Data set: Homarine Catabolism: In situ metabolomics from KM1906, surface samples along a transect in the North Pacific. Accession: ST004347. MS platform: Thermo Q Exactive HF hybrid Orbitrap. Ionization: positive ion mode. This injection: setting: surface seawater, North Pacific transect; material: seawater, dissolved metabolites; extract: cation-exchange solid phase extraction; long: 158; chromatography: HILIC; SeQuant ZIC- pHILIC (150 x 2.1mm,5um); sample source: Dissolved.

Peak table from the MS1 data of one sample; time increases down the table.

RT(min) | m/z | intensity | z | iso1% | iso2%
12.93 | 333.056 | 1.9e4 | - | - | -
12.93 | 299.943 | 1.6e4 | - | - | -
12.93 | 140.143 | 1.5e4 | - | - | -
12.95 | 314.886 | 2.2e4 | - | - | -
12.96 | 227.201 | 1.7e4 | - | - | -
12.98 | 172.097 | 1.5e4 | - | - | -
12.99 | 378.862 | 4.1e4 | - | - | -
12.99 | 129.957 | 1.8e4 | - | - | -
12.99 | 73.065 | 1.7e4 | - | - | -
12.99 | 158.096 | 1.5e4 | - | - | -
13.01 | 340.348 | 1.9e4 | - | - | -
13.01 | 209.154 | 1.5e4 | - | - | -
13.02 | 115.051 | 2.0e4 | - | - | -
13.02 | 141.074 | 1.7e4 | - | - | -
13.02 | 186.149 | 1.5e4 | - | - | -
13.02 | 458.913 | 1.4e4 | - | - | -
13.04 | 298.909 | 1.6e4 | - | - | -
13.04 | 354.939 | 1.5e4 | - | - | -
13.05 | 396.395 | 1.7e4 | - | - | -
13.05 | 244.933 | 1.6e4 | - | - | -
13.07 | 278.995 | 1.7e4 | - | - | -
13.07 | 212.165 | 1.5e4 | - | - | -
13.07 | 381.298 | 1.5e4 | - | - | -
13.09 | 294.877 | 1.5e4 | - | - | -
13.10 | 436.343 | 1.8e4 | - | - | -
13.10 | 299.943 | 1.6e4 | - | - | -
13.10 | 318.896 | 1.6e4 | - | - | -
13.10 | 374.854 | 1.6e4 | - | - | -
13.12 | 474.894 | 8.5e4 | 1 | 32 | 23
13.12 | 296.918 | 1.7e4 | - | - | -
13.12 | 178.993 | 1.5e4 | - | - | -
13.13 | 275.928 | 4.1e4 | - | - | -
13.13 | 440.906 | 2.1e4 | - | - | -
13.13 | 249.185 | 1.7e4 | - | - | -
13.13 | 353.936 | 1.7e4 | - | - | -
13.13 | 197.154 | 1.6e4 | - | - | -
13.15 | 556.843 | 2.3e4 | 1 | 50 | -
13.15 | 460.855 | 1.8e4 | - | - | -
13.15 | 358.877 | 1.6e4 | - | - | -
13.15 | 358.201 | 1.5e4 | - | - | -
13.16 | 478.866 | 7.3e4 | - | - | -
13.16 | 382.877 | 6.9e4 | - | - | -
13.16 | 99.056 | 6.2e4 | - | - | -
13.16 | 469.938 | 5.2e4 | 1 | 29 | -
13.16 | 482.837 | 2.1e4 | - | - | -
13.16 | 360.852 | 2.0e4 | - | - | -
13.16 | 600.850 | 1.7e4 | - | - | -
13.20 | 122.007 | 3.3e4 | - | - | -
13.21 | 397.916 | 4.2e4 | - | - | -
13.21 | 191.988 | 1.8e4 | - | - | -
13.21 | 423.903 | 1.5e4 | - | - | -
13.23 | 552.871 | 3.7e4 | - | - | -
13.23 | 340.348 | 1.7e4 | - | - | -
13.23 | 547.916 | 1.6e4 | - | - | -
13.26 | 67.042 | 2.1e4 | - | - | -
13.26 | 93.070 | 1.6e4 | - | - | -
13.27 | 71.050 | 1.7e4 | - | - | -
13.29 | 78.956 | 3.6e4 | - | - | -
13.29 | 212.033 | 1.8e4 | - | - | -
13.31 | 106.972 | 2.6e4 | - | - | -
13.34 | 360.181 | 1.7e4 | - | - | -
13.34 | 174.113 | 1.6e4 | - | - | -
13.37 | 72.045 | 1.5e4 | - | - | -
13.38 | 479.864 | 2.9e4 | - | - | -
13.38 | 421.873 | 1.5e4 | - | - | -
13.38 | 553.871 | 1.5e4 | - | - | -
13.38 | 209.154 | 1.5e4 | - | - | -
13.40 | 322.910 | 8.2e4 | 1 | 23 | -
13.40 | 200.982 | 5.2e4 | - | - | -
13.40 | 222.964 | 4.0e4 | - | - | -
13.40 | 416.862 | 1.9e4 | - | - | -
13.40 | 195.138 | 1.6e4 | - | - | -
13.40 | 210.197 | 1.5e4 | - | - | -
13.40 | 447.347 | 1.5e4 | - | - | -
13.41 | 218.009 | 2.0e4 | - | - | -
13.41 | 244.947 | 1.9e4 | - | - | -
13.41 | 315.301 | 1.8e4 | - | - | -
13.41 | 756.804 | 1.5e4 | - | - | -
13.41 | 112.095 | 1.5e4 | - | - | -
13.43 | 395.920 | 3.9e4 | - | - | -
13.43 | 166.065 | 1.8e4 | - | - | -
13.43 | 139.988 | 1.6e4 | - | - | -
13.43 | 89.060 | 1.5e4 | - | - | -
13.46 | 402.884 | 3.6e4 | - | - | -
13.46 | 181.011 | 2.0e4 | - | - | -
13.46 | 462.147 | 1.5e4 | - | - | -
13.48 | 287.991 | 1.5e4 | - | - | -
13.48 | 130.061 | 1.5e4 | - | - | -
13.52 | 203.956 | 6.3e4 | - | - | -
13.52 | 151.097 | 1.8e4 | - | - | -
13.52 | 284.295 | 1.5e4 | - | - | -
13.54 | 457.880 | 3.2e4 | - | - | -
13.56 | 136.950 | 3.5e4 | - | - | -
13.56 | 452.881 | 2.4e4 | - | - | -
13.56 | 185.117 | 1.8e4 | - | - | -
13.56 | 518.901 | 1.7e4 | - | - | -
13.56 | 216.160 | 1.6e4 | - | - | -
13.57 | 304.900 | 3.2e4 | - | - | -
13.57 | 477.869 | 2.2e4 | - | - | -
13.57 | 244.933 | 2.0e4 | - | - | -
